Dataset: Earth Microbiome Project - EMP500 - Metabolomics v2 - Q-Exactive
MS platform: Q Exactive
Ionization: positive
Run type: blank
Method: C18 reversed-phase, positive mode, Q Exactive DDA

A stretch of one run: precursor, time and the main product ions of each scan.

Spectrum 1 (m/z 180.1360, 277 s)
strong (>30%): 56.965 97.991 116.002
medium (5-30%): 113.964 131.974 134.012
weak (<5%): 74.976 75.910 93.906 155.975

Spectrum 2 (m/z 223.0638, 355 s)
strong (>30%): 223.064
medium (5-30%): 50.901 207.796

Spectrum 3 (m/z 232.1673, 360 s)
strong (>30%): 110.071 232.167
medium (5-30%): 54.038 112.070 152.863 205.223

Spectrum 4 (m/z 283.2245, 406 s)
strong (>30%): 283.225
medium (5-30%): 269.000
weak (<5%): 63.999 176.910

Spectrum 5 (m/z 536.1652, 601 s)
strong (>30%): 167.055 299.062
medium (5-30%): 73.047 91.057 149.045 225.043 239.095 281.051 344.977 359.028 415.036
weak (<5%): 221.084 223.063 283.031 503.108

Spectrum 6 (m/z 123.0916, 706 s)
strong (>30%): 123.092
weak (<5%): 82.065

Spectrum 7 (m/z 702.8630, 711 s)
strong (>30%): 90.977 158.964 226.951
medium (5-30%): 362.926
weak (<5%): 294.939 297.255 519.155 683.406

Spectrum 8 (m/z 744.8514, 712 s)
strong (>30%): 64.978 200.952
medium (5-30%): 90.976 158.964 336.926
weak (<5%): 203.125 226.951 242.733 265.178 404.915

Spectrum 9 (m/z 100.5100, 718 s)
strong (>30%): 59.931 89.002
medium (5-30%): 57.935 58.943 59.061 72.937 75.946 90.948 93.956 98.007
weak (<5%): 58.961 88.004

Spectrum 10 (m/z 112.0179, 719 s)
strong (>30%): 70.942 88.952 89.002 98.007
medium (5-30%): 88.004 106.963
weak (<5%): 79.997 97.010

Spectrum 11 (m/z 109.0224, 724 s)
strong (>30%): 67.935 86.006
medium (5-30%): 77.001 85.946 95.012
weak (<5%): 51.941 68.943 70.942 72.937 88.952 90.948 103.956

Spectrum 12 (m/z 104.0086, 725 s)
strong (>30%): 62.929 97.008
medium (5-30%): 60.958 60.987 78.997 99.003
weak (<5%): 58.066 81.015 90.020

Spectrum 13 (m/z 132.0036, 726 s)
strong (>30%): 72.937 88.004 90.948 113.964
medium (5-30%): 62.929 89.002 90.903 97.010 98.007 99.003 108.958 115.964 121.966 122.019
weak (<5%): 73.029 117.959

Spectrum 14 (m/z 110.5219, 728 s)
strong (>30%): 87.004
medium (5-30%): 77.999 88.004 96.009 97.010
weak (<5%): 72.937 90.948 108.958
